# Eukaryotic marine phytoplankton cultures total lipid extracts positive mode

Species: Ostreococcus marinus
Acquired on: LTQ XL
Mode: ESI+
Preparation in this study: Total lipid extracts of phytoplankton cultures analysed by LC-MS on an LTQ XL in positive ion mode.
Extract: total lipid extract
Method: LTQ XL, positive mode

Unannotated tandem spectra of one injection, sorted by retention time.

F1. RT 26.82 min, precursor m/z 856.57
546.365=100.0%
528.324=81.7%
547.359=30.1%
529.425=21.9%
680.412=3.4%
628.454=2.4%
425.330=2.2%

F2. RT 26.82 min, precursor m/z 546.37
528.362=100.0%
236.111=81.3%
529.332=16.2%
290.098=14.0%
237.082=10.9%
173.147=7.3%
370.346=7.0%
187.161=4.4%
468.362=3.8%
410.235=3.1%
384.300=2.8%
368.366=2.7%
182.941=2.6%
290.978=2.4%

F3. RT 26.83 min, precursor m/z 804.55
546.346=100.0%
494.328=59.6%
476.328=57.2%
528.336=42.3%
520.312=34.8%
547.426=26.2%
502.326=18.5%
477.295=14.8%
495.415=14.3%
529.392=12.4%
521.436=7.1%
539.265=6.9%
503.408=4.7%
787.296=3.8%

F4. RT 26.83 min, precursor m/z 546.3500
236.130=100.0%
528.398=82.0%
529.385=28.8%
237.175=7.2%
370.194=6.6%
290.283=6.3%
425.235=6.2%
436.488=5.9%
185.163=5.5%
472.533=4.2%
468.448=3.9%
328.280=3.7%
164.900=3.1%
200.137=3.1%

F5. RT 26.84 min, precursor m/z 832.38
815.408=100.0%
589.378=65.1%
539.223=60.3%
546.372=52.8%
313.258=41.6%
528.324=27.1%
571.407=24.8%
502.328=20.5%
520.370=18.9%
522.353=17.8%
547.378=15.9%
333.252=14.6%
504.353=14.1%
559.310=13.7%

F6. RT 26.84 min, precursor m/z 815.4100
589.446=100.0%
797.408=22.6%
313.332=20.3%
539.272=16.3%
571.399=13.1%
259.152=13.0%
577.158=10.0%
779.518=9.8%
559.377=7.8%
333.158=7.5%
351.369=3.9%
587.390=3.4%
367.361=2.9%
725.417=2.8%

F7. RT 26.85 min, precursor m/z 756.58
498.365=100.0%
495.398=98.4%
496.318=98.2%
494.305=81.3%
511.178=69.9%
285.201=63.7%
522.347=53.1%
478.389=49.5%
476.261=48.0%
497.345=44.1%
546.326=33.9%
480.366=33.8%
528.390=29.0%
470.321=27.6%

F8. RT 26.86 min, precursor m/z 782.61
523.352=100.0%
522.380=70.6%
495.363=64.7%
477.317=47.0%
505.354=45.7%
494.341=40.7%
504.360=35.1%
476.303=33.9%
496.365=33.2%
524.357=22.5%
478.310=21.6%
497.363=9.1%
506.414=8.6%
521.360=8.2%

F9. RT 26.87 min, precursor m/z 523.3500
236.101=100.0%
505.415=62.1%
504.400=51.5%
237.093=25.7%
506.464=17.2%
290.157=11.8%
200.099=6.8%
144.063=4.8%
333.047=4.0%
384.266=3.7%
145.065=3.5%
160.924=3.3%
238.051=2.7%
372.174=2.7%

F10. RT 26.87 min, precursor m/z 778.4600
520.359=100.0%
494.348=89.7%
502.385=54.0%
476.302=42.9%
521.362=23.1%
495.438=22.9%
546.349=18.7%
503.435=15.3%
477.281=11.6%
468.322=10.9%
528.357=10.0%
547.372=9.9%
450.280=7.8%
448.383=3.9%

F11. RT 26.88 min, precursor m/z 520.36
236.051=100.0%
502.371=58.7%
503.452=20.3%
237.209=4.9%
290.215=4.2%
162.133=3.5%
344.312=3.5%
200.183=3.4%
144.110=3.2%
384.250=3.1%
160.141=2.3%
442.352=2.3%
185.194=2.0%

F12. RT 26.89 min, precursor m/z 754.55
496.352=100.0%
494.311=86.1%
476.293=56.0%
478.334=44.3%
522.403=37.8%
495.326=28.6%
468.324=25.1%
497.462=23.8%
450.346=19.5%
523.391=19.0%
477.315=16.7%
520.377=16.5%
504.354=14.6%
470.409=10.9%

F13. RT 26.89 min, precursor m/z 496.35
236.123=100.0%
478.362=52.5%
237.126=20.2%
479.364=16.6%
477.322=13.2%
144.031=9.6%
290.230=6.2%
200.068=2.9%

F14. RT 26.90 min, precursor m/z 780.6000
522.380=100.0%
494.304=67.1%
476.343=55.9%
504.320=40.1%
523.365=25.2%
495.338=21.1%
477.365=17.3%
505.336=11.7%
520.295=10.8%
521.436=9.6%
496.333=7.3%
502.292=6.1%
503.329=5.4%
546.317=4.5%

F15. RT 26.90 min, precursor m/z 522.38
236.058=100.0%
504.462=86.3%
237.089=17.8%
505.400=17.5%
503.495=13.4%
290.196=6.3%
234.198=5.5%
291.075=4.5%
144.041=4.4%
332.160=2.7%
200.063=2.6%
203.204=2.4%
344.216=2.4%
385.265=2.3%

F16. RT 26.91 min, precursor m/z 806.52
546.388=100.0%
547.371=75.5%
476.352=53.3%
494.344=52.6%
520.300=52.4%
477.334=37.8%
528.422=37.4%
495.278=36.5%
502.376=35.9%
529.369=34.1%
522.342=34.1%
548.425=25.2%
521.314=24.5%
545.605=22.5%

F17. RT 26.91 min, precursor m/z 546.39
236.090=100.0%
528.365=82.5%
529.429=70.5%
370.309=21.7%
317.221=18.7%
471.411=16.1%
453.518=13.1%
201.172=12.4%
261.115=12.3%
237.103=11.8%
285.223=10.8%
290.209=9.6%
243.183=9.3%
358.004=7.8%

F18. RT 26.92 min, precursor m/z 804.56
546.364=100.0%
476.299=60.9%
494.330=59.2%
528.365=40.0%
547.365=32.9%
520.315=27.5%
539.232=17.3%
502.460=14.9%
495.324=14.2%
787.270=13.2%
529.411=12.9%
477.425=10.8%
561.353=10.1%
521.406=6.5%

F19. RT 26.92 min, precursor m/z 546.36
528.459=100.0%
236.149=75.3%
529.405=17.7%
370.212=7.0%
237.148=6.7%
185.205=6.2%
290.198=4.6%
351.249=4.0%
450.465=3.9%
171.122=3.8%
267.274=3.2%
199.991=3.2%
257.251=3.2%
207.132=2.8%

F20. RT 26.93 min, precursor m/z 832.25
815.473=100.0%
589.379=88.8%
539.274=67.7%
546.377=64.1%
313.244=51.2%
571.419=33.8%
528.344=32.3%
520.383=27.5%
502.452=25.2%
522.381=23.6%
547.358=18.4%
559.200=17.1%
504.434=15.7%
797.362=15.6%

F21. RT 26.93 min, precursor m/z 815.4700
589.349=100.0%
313.331=16.7%
797.461=13.7%
539.312=13.3%
259.104=9.0%
571.449=8.0%
559.262=7.9%
241.228=6.1%
577.288=5.5%
333.316=5.4%
351.276=4.2%
761.567=2.8%
587.294=2.2%
505.158=2.0%

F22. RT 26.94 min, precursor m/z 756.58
495.383=100.0%
511.179=80.4%
285.177=59.3%
494.387=56.0%
496.360=55.0%
498.374=47.2%
476.330=33.7%
497.376=31.2%
478.373=27.4%
522.325=20.3%
480.389=17.7%
477.309=17.3%
479.427=13.7%
546.356=12.2%

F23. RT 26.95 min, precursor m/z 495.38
236.127=100.0%
478.349=37.1%
476.289=36.2%
211.044=15.9%
477.339=11.7%
144.102=6.6%
237.083=5.7%
162.082=4.4%
335.133=2.4%
199.927=2.4%
136.958=2.2%
144.940=2.1%
229.144=2.1%

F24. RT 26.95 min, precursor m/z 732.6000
474.397=100.0%
494.372=72.7%
476.329=50.2%
456.365=37.5%
475.496=31.7%
495.364=26.4%
477.318=17.4%
446.331=9.7%
472.363=8.2%
454.382=7.6%
498.382=7.6%
496.376=7.4%
236.088=7.2%
457.430=7.0%

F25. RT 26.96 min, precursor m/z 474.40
236.144=100.0%
456.454=64.9%
313.235=24.8%
457.415=14.4%
455.817=14.3%
237.015=9.0%
144.017=8.9%
397.426=4.4%
200.063=4.1%
314.241=3.9%
353.208=3.6%
140.928=2.9%
144.853=2.7%

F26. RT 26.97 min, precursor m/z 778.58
520.336=100.0%
494.325=85.3%
476.301=55.4%
502.303=53.7%
521.316=27.3%
495.390=22.3%
546.347=14.1%
503.401=12.5%
477.323=12.2%
547.430=11.9%
450.271=7.8%
528.398=7.2%
548.386=6.3%
236.191=6.2%

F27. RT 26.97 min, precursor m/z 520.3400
236.189=100.0%
502.334=68.1%
503.304=32.6%
290.199=12.6%
237.089=7.2%
144.002=6.3%
141.048=3.8%
344.219=3.5%
464.369=2.6%
442.434=2.5%
194.947=2.3%

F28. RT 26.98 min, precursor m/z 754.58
496.331=100.0%
494.327=90.6%
476.279=56.3%
478.358=42.5%
522.380=33.7%
495.304=27.7%
497.411=24.5%
477.326=17.3%
504.396=16.8%
523.360=16.5%
468.389=14.8%
450.294=12.4%
479.364=11.0%
520.346=10.8%

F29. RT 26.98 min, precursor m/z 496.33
478.376=100.0%
236.096=97.6%
479.402=34.1%
477.365=29.5%
237.135=23.3%
144.160=7.2%
243.176=5.7%
304.124=5.1%
360.162=3.2%
218.201=2.3%

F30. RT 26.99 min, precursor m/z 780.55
522.382=100.0%
494.368=75.8%
476.323=60.6%
504.372=44.9%
495.336=30.6%
523.468=28.8%
477.319=23.1%
521.405=19.3%
520.338=17.1%
503.380=11.4%
505.354=9.8%
496.335=9.0%
502.344=8.9%
236.213=4.9%
